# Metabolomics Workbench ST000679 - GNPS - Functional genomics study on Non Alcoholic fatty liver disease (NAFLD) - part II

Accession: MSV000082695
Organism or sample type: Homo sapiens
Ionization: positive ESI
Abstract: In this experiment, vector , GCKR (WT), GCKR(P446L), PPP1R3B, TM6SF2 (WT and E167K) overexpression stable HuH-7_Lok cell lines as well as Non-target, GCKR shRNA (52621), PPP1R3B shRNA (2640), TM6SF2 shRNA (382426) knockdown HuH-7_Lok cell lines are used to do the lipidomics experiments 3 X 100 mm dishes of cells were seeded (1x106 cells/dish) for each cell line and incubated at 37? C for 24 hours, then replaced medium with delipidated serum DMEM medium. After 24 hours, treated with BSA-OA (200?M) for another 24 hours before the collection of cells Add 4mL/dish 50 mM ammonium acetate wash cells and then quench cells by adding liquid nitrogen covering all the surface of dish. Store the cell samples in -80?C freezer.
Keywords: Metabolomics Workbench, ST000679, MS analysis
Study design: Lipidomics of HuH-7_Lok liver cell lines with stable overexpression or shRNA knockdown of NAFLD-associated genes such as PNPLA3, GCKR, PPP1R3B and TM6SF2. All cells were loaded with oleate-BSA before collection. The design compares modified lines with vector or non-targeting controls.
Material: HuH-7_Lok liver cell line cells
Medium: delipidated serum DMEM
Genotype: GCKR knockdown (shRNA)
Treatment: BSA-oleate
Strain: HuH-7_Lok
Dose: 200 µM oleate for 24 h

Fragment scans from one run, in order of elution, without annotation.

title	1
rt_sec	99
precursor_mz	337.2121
 Product m/z    INTENSITY
    337.2100           60
    319.2510            3
    279.0935            6
    277.2003            7
    254.1505            3
     59.0624          100

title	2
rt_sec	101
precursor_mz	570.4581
 Product m/z    INTENSITY
    570.4555          100
    553.4316           18
    552.3257            4
    511.2878            5
    511.2579           11
    510.2719            4
    371.2312            2
    273.2425            6
    229.2200            2
    184.0738            5

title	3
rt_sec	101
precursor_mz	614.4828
 Product m/z    INTENSITY
    614.4849          100
    597.4531           14
    554.2918            3
    336.1270            5
    335.1265            3
    302.3057            7
    300.2909            2
    229.2150            3
    177.1115            3
    133.0873            2

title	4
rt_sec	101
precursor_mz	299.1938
 Product m/z    INTENSITY
    299.1964          100
    282.2814            2
    282.2594            2
    281.1360            3
    243.0608            6
    187.0021           13
    156.1105            2
    153.0114            2
    130.9394           11
     96.9528            2

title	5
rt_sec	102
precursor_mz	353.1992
 Product m/z    INTENSITY
    336.3306            3
    311.1823            3
    294.1832            4
    293.1783          100
    203.1450            4

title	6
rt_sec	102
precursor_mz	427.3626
 Product m/z    INTENSITY
    427.3616          100
    410.3470            3
    368.2097            3
    367.1937           92
    315.1315            3
    241.1536            3
     85.0276            4

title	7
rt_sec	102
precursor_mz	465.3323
 Product m/z    INTENSITY
    465.3372          100
    448.2346            2
    405.2145            3
    405.1783            4
    405.1510            3
    383.2637            2
    367.2005            6
    315.1560            7
    301.1441            5
     59.0628           36

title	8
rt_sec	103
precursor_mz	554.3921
 Product m/z    INTENSITY
    518.2689            3
    496.3422          100
    478.3316            5
    433.3026           19
    427.2453            4
    300.1981            4
    184.0720           13
    122.0714           11
    104.1076            4

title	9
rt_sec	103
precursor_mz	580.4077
 Product m/z    INTENSITY
    580.4072           23
    522.3573          100
    504.3464            5
    302.3068           12
    302.1459           17
    301.1418           19
    184.0727           17

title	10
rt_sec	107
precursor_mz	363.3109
 Product m/z    INTENSITY
    346.2642           14
    328.2607            9
    322.2410            8
    281.1760           13
    251.0473           30
    242.9811           15
    195.1225          100
    149.0234            8
    133.0866           25
     89.0621           21

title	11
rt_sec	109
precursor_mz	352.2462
 Product m/z    INTENSITY
    352.2495           59
    335.2914          100
    317.2415           22
    293.1837           17
    194.1128           27
    163.1539           19
    150.0894           12
    133.0920           20
    127.0827           14
     74.0976           96

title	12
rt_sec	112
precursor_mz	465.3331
 Product m/z    INTENSITY
    465.3299          100
    331.1439           40
    299.1125            5
    281.1106            8
    237.1617           20
    235.1466           62
    223.1463            9
    220.1235           15
    197.0714            7
     59.0616           25

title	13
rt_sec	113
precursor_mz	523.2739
 Product m/z    INTENSITY
    523.2712          100
    505.3501           15
    463.2323            2
    340.2998            2
    185.0750            7
    184.0716           26
    124.9994            2
    105.1134            2
    104.1071            5
     59.0628           19

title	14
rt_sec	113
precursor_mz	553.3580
 Product m/z    INTENSITY
    553.3546          100
    432.2925           25
    126.0359            2
    122.0702           21
     88.1143            2

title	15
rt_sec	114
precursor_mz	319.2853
 Product m/z    INTENSITY
    237.1091           52
    236.1038           26
    151.0979          100
    137.0611           26
    123.1153           59
    110.9799           41
     95.0870           33
     81.0692           35
     81.0018           30
     59.0621           45

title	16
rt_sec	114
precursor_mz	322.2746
 Product m/z    INTENSITY
    322.2702          100
    305.2667           12
    305.2453           16
    281.1732            5
    262.9826            6
    239.1478            4
    221.1236            3
    210.0784            4
    151.0964            3
     89.0577            3

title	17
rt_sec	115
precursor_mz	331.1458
 Product m/z    INTENSITY
    331.1448           17
    314.1472            5
    313.1463            4
    313.1292            7
    235.1459          100
    220.1244           66
    206.0885            4
    205.0996            6
    150.0251            3

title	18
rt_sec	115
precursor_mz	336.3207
 Product m/z    INTENSITY
    336.3223          100
    319.2880           67
    301.2877           10
    151.0961           67
    133.0853            5
    121.1006            2
     95.0857            3
     89.0601           14
     81.0703            3
     69.0718            2

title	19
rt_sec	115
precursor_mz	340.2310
 Product m/z    INTENSITY
    340.2298          100
    205.1947            8
    149.1302           11
    137.1319            5
    136.0414           24
    135.1158            5
    121.0992            6
    109.0993            4
     95.0872            7
     81.0713           16

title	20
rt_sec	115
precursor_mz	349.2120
 Product m/z    INTENSITY
    332.2879           71
    332.1529           22
    331.9462           43
    247.9534           22
    236.1489          100
    235.1559           18
    224.1419           11
    221.1261           53
    131.0827           12
     71.0591           20

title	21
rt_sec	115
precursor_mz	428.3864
 Product m/z    INTENSITY
    428.3861          100
    411.3406            2
    411.3166            4
    411.2967            2
    411.1908            2
    271.1544            8
    165.0888            2
    102.1352            2
     88.1118            2
     59.0622           27

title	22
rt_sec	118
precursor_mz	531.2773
 Product m/z    INTENSITY
    531.2714           10
    410.2941          100
    409.2957           29
    408.2922            4
    124.0740            4
    123.0737           24
    122.0709           97
    119.0839            4

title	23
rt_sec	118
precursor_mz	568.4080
 Product m/z    INTENSITY
    568.4085           15
    510.3547          100
    492.3478            6
    184.0733           10

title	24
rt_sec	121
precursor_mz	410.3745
 Product m/z    INTENSITY
    410.3751          100
    352.3163            2
    149.0239            1
    132.1367            1
     59.0624           29

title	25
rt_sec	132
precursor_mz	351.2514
 Product m/z    INTENSITY
    351.2497          100
    334.3053           16
    333.2882            1
    310.1769            3
    152.0975           13
    151.0958           28
    134.0902            1
    133.0819            2
     90.0619            2
     89.0610            6

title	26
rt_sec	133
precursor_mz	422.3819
 Product m/z    INTENSITY
    422.3808          100
    405.2876           15
    405.2623           22
    386.3764            9
    377.3209           13
    362.2182            8
    261.1530           10
    239.1526           12
    195.1195            7
    149.0218           44

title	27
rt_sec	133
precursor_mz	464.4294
 Product m/z    INTENSITY
    464.4331          100
    447.2290            5
    447.1101            6
    446.2935            6
    431.0714            8
    345.2163            9
    310.3110            6
    292.2940            6
    171.1317            6
     88.1120           48

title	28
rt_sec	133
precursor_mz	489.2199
 Product m/z    INTENSITY
    489.2204          100
    457.3301            6
    433.1546           49
    429.1730           12
    377.0920          100
    321.0282           40
    241.0587            6
    175.0137            5
    147.0276            4
    147.0182           11

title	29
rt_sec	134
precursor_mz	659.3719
 Product m/z    INTENSITY
    642.4984           11
    642.1129            8
    599.4451           13
    599.3052           10
    599.2706           10
    599.1946           20
    460.2845           18
    129.1387            8
    129.1015          100
     87.0523            9

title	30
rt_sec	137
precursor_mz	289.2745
 Product m/z    INTENSITY
    289.2772           81
    272.2220           42
    271.2552           25
    254.2195           48
    219.1679           30
    191.1884           21
    156.1460           19
    107.0718          100
     89.0577           17
     59.0579           23

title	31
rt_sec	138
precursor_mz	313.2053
 Product m/z    INTENSITY
    296.1857            5
    295.2682            5
    295.1931          100
    205.0823           32
    149.0229           77
     91.0536           63

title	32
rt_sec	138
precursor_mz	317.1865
 Product m/z    INTENSITY
    317.1905          100
    300.2666            4
    300.1326            2
    299.3196            3
    299.2687            6
    299.1946           11
    299.1566            6
    269.2910            4
    257.2563            8
    256.9677            7

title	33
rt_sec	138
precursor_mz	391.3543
 Product m/z    INTENSITY
    391.3535           27
    279.1570            8
    167.0343           14
    149.0224          100
     59.0616           10

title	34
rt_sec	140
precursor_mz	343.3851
 Product m/z    INTENSITY
    327.0859            8
    326.2686           21
    325.1626           20
    308.2579           12
    302.2199            9
    302.1445          100
    301.1383           13
    221.0982            7
    207.0795           14
    105.0694            8

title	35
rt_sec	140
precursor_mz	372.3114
 Product m/z    INTENSITY
    372.3065           96
    355.2859           60
    355.1093           11
    337.2735           66
    263.2370          100
    245.2249           69
    175.1477           10
    161.1293            9
    151.1465            8
    121.1011            9

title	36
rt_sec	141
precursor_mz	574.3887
 Product m/z    INTENSITY
    574.3871          100
    556.3633            3
    296.1881            3
    279.1570           56
    205.0842           21
    184.0719           10
    149.0222           27
    104.1073            2

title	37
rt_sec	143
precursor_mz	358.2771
 Product m/z    INTENSITY
    358.2769          100
    341.2471            6
    341.0948           60
    340.3422            8
    312.2743            8
    305.0677            3
    256.9644           18
    254.2833           10
    247.0487            5
     59.0618            2

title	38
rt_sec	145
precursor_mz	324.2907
 Product m/z    INTENSITY
    324.2894          100
    307.2630            7
    289.2526            2
    289.1711            2
    282.1780            4
    279.1569           22
    205.0859           12
    198.0798            2
    167.1099            3
    149.0214           25

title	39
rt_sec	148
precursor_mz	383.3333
 Product m/z    INTENSITY
    383.3310          100
    325.1989            2
    323.2150           23
    322.2213            2
    322.2108            4
    321.2083            4
    305.2247            2
    301.1408           10
    275.2423            2
     81.0701            2

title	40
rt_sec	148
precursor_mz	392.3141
 Product m/z    INTENSITY
    375.3089           59
    357.3001          100
    351.2698           13
    351.2235            9
    331.9573           12
    280.1685           11
    279.1580           10
    167.0325           12
    150.0266           44
    149.0230           91

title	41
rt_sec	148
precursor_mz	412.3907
 Product m/z    INTENSITY
    412.3892          100
    395.3711            3
    395.2953            3
    394.3063            4
    376.3142           74
    371.2095            4
    352.2334           15
    227.1287            4
    100.1091            3
     59.0629           29

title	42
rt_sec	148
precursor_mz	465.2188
 Product m/z    INTENSITY
    465.2150           33
    405.2416           23
    405.2175           35
    364.2772           16
    345.2081           93
    331.1474           84
    237.1747           13
    235.1469          100
    223.1482           25
    220.1248           43

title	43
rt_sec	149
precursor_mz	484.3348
 Product m/z    INTENSITY
    484.3373          100
    466.3201            8
    466.2741            2
    425.2821           12
    424.2149            7
    364.2663            5
    343.3139           20
    342.3130            5
    341.3193            2
    305.2227            2

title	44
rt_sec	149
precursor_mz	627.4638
 Product m/z    INTENSITY
    625.4174           21
    610.3229            6
    586.3082            6
    569.2372           12
    567.1689            6
    566.2919            6
    439.3267           39
    345.2090          100
    219.1723           12
    184.0690            6

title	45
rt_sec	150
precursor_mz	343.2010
 Product m/z    INTENSITY
    343.2023          100
    326.2848            5
    325.2699            4
    302.1457           47
    301.1470            9
    246.1180            3
    240.2327            3
    233.2237            3
    163.0690            2
     59.0638            3

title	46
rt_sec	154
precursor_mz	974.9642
 Product m/z    INTENSITY
    974.9593           59
    966.4470            4
    660.2905            8
    659.2855           69
    655.3365            3
    654.3319           22
    639.3062            5
    638.3080           16
    637.3044          100
    581.2417           14

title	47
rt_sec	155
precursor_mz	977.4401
 Product m/z    INTENSITY
    977.4355           76
    660.2905           12
    659.2869          100

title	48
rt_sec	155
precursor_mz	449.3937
 Product m/z    INTENSITY
    449.3902          100
    432.3088            1
    393.1133            2
    367.3022            2
    337.0174            5
    329.1946            1
    329.1754            2
    313.0929            2
     59.0628           21

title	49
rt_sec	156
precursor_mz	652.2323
 Product m/z    INTENSITY
    637.2897            8
    635.2886          100
    592.4781            4
    579.2484            4
    579.2281           15
    322.2099            7
    321.1974            4
    295.1947            5
    184.0728           11

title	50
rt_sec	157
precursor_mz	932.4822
 Product m/z    INTENSITY
    932.4853           14
    654.3333           50
    637.3076          100
    581.2390           13

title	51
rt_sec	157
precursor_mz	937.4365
 Product m/z    INTENSITY
    937.4415           91
    659.2892          100
    637.3097            4
    301.1413           35

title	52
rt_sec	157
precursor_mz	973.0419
 Product m/z    INTENSITY
    655.3389           24
    654.3342           40
    639.3154            7
    638.3116           69
    637.3063          100
    582.2491           11
    581.2446           21
    525.1806            3

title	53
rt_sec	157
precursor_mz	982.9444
 Product m/z    INTENSITY
    982.9491           46
    676.2683            9
    675.2629          100
    654.3353           25
    638.3090           11
    637.3080           97
    581.2431           16
    525.1955            3

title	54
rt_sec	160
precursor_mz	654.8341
 Product m/z    INTENSITY
    654.8301            3
    638.3106           63
    637.3050          100
    582.2473           20
    581.2425           68
    526.1840            4
    525.1805           22
    469.1176            5
    393.0869            7
    337.0241            7

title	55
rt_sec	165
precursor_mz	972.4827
 Product m/z    INTENSITY
    972.4833           26
    654.3297           29
    638.3083            9
    637.3057          100
    581.2413           13

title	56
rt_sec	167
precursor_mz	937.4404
 Product m/z    INTENSITY
    937.4398          100
    659.2879          100
    301.1410           37

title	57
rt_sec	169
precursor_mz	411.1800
 Product m/z    INTENSITY
    394.3833           35
    394.2993           30
    393.3946           31
    367.2143           24
    351.2172          100
    323.3215           26
    322.3027           21
    310.2160           32
    302.2498           21
    133.0641           81

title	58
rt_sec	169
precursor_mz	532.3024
 Product m/z    INTENSITY
    412.1848           17
    398.2076           23
    397.1991            8
    308.1210            7
    264.1293           11
    263.1265           13
    134.0688            7
    133.0643           20
    120.0886           39
    119.0854          100

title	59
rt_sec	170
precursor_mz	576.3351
 Product m/z    INTENSITY
    576.3329           61
    531.2734          100
    411.1884            4
    397.1998           10
    307.1207            3
    263.1276            9
    184.0768            3
    133.0652            4
    119.0860           23

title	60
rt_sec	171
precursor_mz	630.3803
 Product m/z    INTENSITY
    630.3759          100
    568.2098            6
    531.2711           34
    489.3521            2
    411.1799            5
    397.1906            5
    263.1237            3
    220.1717            1
    119.0833            4
    100.1120            9

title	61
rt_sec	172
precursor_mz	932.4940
 Product m/z    INTENSITY
    932.4827           18
    654.3330           47
    637.3022          100
    581.2407           10

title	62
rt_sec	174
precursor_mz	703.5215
 Product m/z    INTENSITY
    703.5228          100
    662.3058            7
    643.3196           12
    425.2945            4
    395.2459            4
    347.2498            3
    347.2276           12
    321.2175            4
    321.2030            3
    184.0739            3

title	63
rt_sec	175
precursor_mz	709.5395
 Product m/z    INTENSITY
    709.5294           88
    692.4001            4
    649.2213            4
    431.2370           11
    379.2794           29
    353.2436          100

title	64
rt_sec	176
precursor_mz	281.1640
 Product m/z    INTENSITY
    281.1639           25
    207.0907           19
    206.0856            8
    151.0273          100
    150.0262           83
    149.0225           56
    123.0318            4
    122.0334            4
    121.0304            3

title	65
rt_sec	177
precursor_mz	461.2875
 Product m/z    INTENSITY
    461.2831           43
    401.2633           24
    387.2321            3
    379.2815          100
    327.2274            4
    104.9928            5

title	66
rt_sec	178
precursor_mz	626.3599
 Product m/z    INTENSITY
    626.3613          100
    608.1453            1
    591.4911            1
    566.2600            1
    270.0128            1
    219.1677            1
    184.0751            1
     88.1124           12

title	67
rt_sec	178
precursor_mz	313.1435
 Product m/z    INTENSITY
    313.1464           58
    296.3315            8
    281.2494            5
    271.1703            6
    239.0772            5
    205.0869           36
    149.0216          100
     91.0546           69

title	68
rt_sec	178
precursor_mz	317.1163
 Product m/z    INTENSITY
    317.1150          100
    281.2494            1
    256.9688           14
    203.1414            1
    197.0873            1
    196.9412            1
    196.9175            1
     88.1099            1

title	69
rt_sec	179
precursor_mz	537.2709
 Product m/z    INTENSITY
    537.2762           79
    504.0970            7
    477.2446          100
    403.2115           39
    371.1076            5
    355.0787            6
    282.0500            7
    281.0683           11
    269.1355           10
    213.0110            3

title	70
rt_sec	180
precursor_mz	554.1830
 Product m/z    INTENSITY
    554.1764           36
    537.1456           17
    420.1815           11
    371.1000          100
    355.0686           65
    297.0824            7
    281.0518           25
    266.9997           15
    223.0643           22
    207.0313           11

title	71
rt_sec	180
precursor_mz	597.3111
 Product m/z    INTENSITY
    597.3090          100
    537.2961            6
    537.2738            7
    537.1974            4
    535.2086            4
    493.2047            3
    455.1378            4
    321.2056            2
    319.1334            2
     59.0634            8

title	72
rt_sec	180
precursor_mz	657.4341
 Product m/z    INTENSITY
    657.4344           51
    640.3450           28
    640.3180           55
    640.2874           14
    597.3204           17
    584.2488           11
    583.2523           14
    551.2203            7
    379.2831           68
    301.1424          100

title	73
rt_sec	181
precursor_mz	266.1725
 Product m/z    INTENSITY
    249.1353           29
    183.1560           25
    165.0981           47
    150.0293          100
    149.0274           52
    121.0306           33
    108.0849           31
    101.0569           24
     70.0677           20
     59.0470           19

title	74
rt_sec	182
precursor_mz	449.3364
 Product m/z    INTENSITY
    449.3407          100
    414.3823            4
    414.3441           27
    413.3414            7
    389.2685            5
    389.2406           13
    386.3634           10
    386.3424           14
     88.1107            2
     59.0629           51

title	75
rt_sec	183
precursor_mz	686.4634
 Product m/z    INTENSITY
    686.4650           21
    408.3082          100
    406.2891            8
    391.2837            8
    362.3048            8
    301.1367            6
    279.1624            8
    266.1736           12
    250.1791           27
    221.1748           26

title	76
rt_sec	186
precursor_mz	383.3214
 Product m/z    INTENSITY
    365.3227            7
    365.3004           15
    323.2249           10
    301.1406          100
    291.2643           11
    273.2603           11
    247.2438            5
    157.0980            6
    147.1176            4
     81.0716            4

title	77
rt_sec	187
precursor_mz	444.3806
 Product m/z    INTENSITY
    444.3760          100
    384.2559            2
    310.2134           10
    309.2135            2
     59.0625           37

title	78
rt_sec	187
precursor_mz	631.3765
 Product m/z    INTENSITY
    631.3772          100
    532.2704            4
    511.3038            2
    353.2848            2
    353.1872            1
    301.1425            5
    279.1606            2
    278.2123            1
    119.0859            1
     59.0634            4

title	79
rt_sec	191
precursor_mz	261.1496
 Product m/z    INTENSITY
    244.1841           50
    226.1845           40
    201.0579           38
    163.1453           21
    160.0302           20
    159.9915           20
    159.0333           27
    158.9956           71
    140.0015           81
     98.9755          100

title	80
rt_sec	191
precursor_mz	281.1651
 Product m/z    INTENSITY
    281.1653           31
    207.0928           19
    206.0875           12
    205.0857            7
    151.0280          100
    150.0255           90
    149.0225           66
    123.0343            4
    122.0329            4
    121.0286            4

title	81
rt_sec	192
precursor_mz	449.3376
 Product m/z    INTENSITY
    449.3347          100
    414.3700            7
    389.2555           30
    389.2060            3
    367.2809           98
    315.2306            5
    307.2563            5
    243.0219            4
    104.9925           11
     59.0622           42

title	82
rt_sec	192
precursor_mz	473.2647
 Product m/z    INTENSITY
    473.2663          100
    456.3221            2
    455.3676           17
    437.2728            1
    413.2666            8
    413.2156            2
    184.0780            4
    167.0763            1
     88.1116           14
     59.0636           10

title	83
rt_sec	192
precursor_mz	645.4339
 Product m/z    INTENSITY
    585.3924            8
    367.2850           15
    301.1405          100

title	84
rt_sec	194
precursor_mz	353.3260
 Product m/z    INTENSITY
    336.3431           66
    336.2150           89
    335.3008           66
    323.3488           87
    270.1692           79
    270.1135           79
    205.0942           69
     75.1073           63
     74.0996           73
     59.0625          100

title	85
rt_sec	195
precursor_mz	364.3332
 Product m/z    INTENSITY
    347.3083           37
    341.2351            3
    329.2952           68
    327.2913            4
    323.2249          100
    255.2552           12
    254.2523            4

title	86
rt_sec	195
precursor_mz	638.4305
 Product m/z    INTENSITY
    638.4279          100
    636.3936            3
    621.3055            1
    621.2949            3
    582.2719            3
    582.2436            8
    581.2230            2
    526.1927            3
    337.0229            1
     59.0615           17

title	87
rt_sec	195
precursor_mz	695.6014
 Product m/z    INTENSITY
    695.5991           29
    580.5404           14
    351.3062          100
     59.0621           12

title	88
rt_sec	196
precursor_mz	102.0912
 Product m/z    INTENSITY
    102.0929           83
     60.0838           17
     60.0472          100

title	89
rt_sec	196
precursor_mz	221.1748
 Product m/z    INTENSITY
    204.1335           59
    193.1558           57
    161.0983           39
    146.0791          100
    143.0213           37
    137.0935           12
    100.9755           10
     55.0590           23

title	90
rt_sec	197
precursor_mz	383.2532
 Product m/z    INTENSITY
    383.2513           23
    324.2244            4
    323.2262          100
    301.1408           19
    291.2665            4

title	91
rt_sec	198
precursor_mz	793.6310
 Product m/z    INTENSITY
    793.6282           48
    408.3031          100
    362.3054            9
    266.1730            8
    250.1775           19
    221.1739           22
    220.1661            4

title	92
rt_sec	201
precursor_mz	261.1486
 Product m/z    INTENSITY
    244.1886           30
    244.1467           24
    160.0334           89
    159.9914           50
    159.0313           24
    158.9976           31
    141.0147           20
    141.0042           43
     99.9781           45
     98.9743          100

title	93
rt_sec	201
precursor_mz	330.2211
 Product m/z    INTENSITY
    313.2780            4
    313.1439           99
    295.2623            7
    281.2448            8
    245.2236            4
    239.0655            6
    205.0861           46
    149.0221          100
    123.0832            4
     91.0546           68

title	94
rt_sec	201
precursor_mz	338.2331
 Product m/z    INTENSITY
    321.2333           17
    280.1629           10
    280.0912           12
    260.9397            7
    254.1593           10
    205.0880            7
    149.0272           12
     60.0823           21
     60.0650           27
     59.0625          100

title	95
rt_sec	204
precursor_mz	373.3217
 Product m/z    INTENSITY
    373.3220          100
    356.1181           15
    355.1978            9
    340.2363            9
    271.9311           25
    131.0595           11
    130.0607           17
    129.0545           24
    111.0430           13
     88.1085            9

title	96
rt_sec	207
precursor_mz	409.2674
 Product m/z    INTENSITY
    392.2883           67
    350.2451            4
    349.2419          100
    317.2796            5
    280.1622            8
    262.1543            4
    167.0309           10
    150.0258           23
    149.0228           52
    136.0405            6

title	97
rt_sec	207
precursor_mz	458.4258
 Product m/z    INTENSITY
    441.3527           27
    441.3194           37
    423.3777           27
    423.3604           45
    398.2819           18
    366.4000           14
    327.2034           10
    315.1743           18
     88.1122          100
     59.0622           16

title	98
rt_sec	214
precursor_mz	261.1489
 Product m/z    INTENSITY
    220.0941           25
    203.1381           24
    201.0654           24
    159.9986           16
    159.0400           10
    158.9941           34
    141.0045           32
    116.9857           18
     99.9805           75
     98.9764          100

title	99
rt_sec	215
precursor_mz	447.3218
 Product m/z    INTENSITY
    430.3329            6
    429.2941           13
    429.0938            9
    387.2723            9
    387.2584           16
    149.0233            7
     59.0631          100

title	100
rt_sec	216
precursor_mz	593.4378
 Product m/z    INTENSITY
    593.4429          100
    584.9244           18
    576.3433           13
    458.7774            4
    450.2753            2
    385.3554            5
    199.1278            3
    177.1082            5
    133.0835            4
     89.0643            3
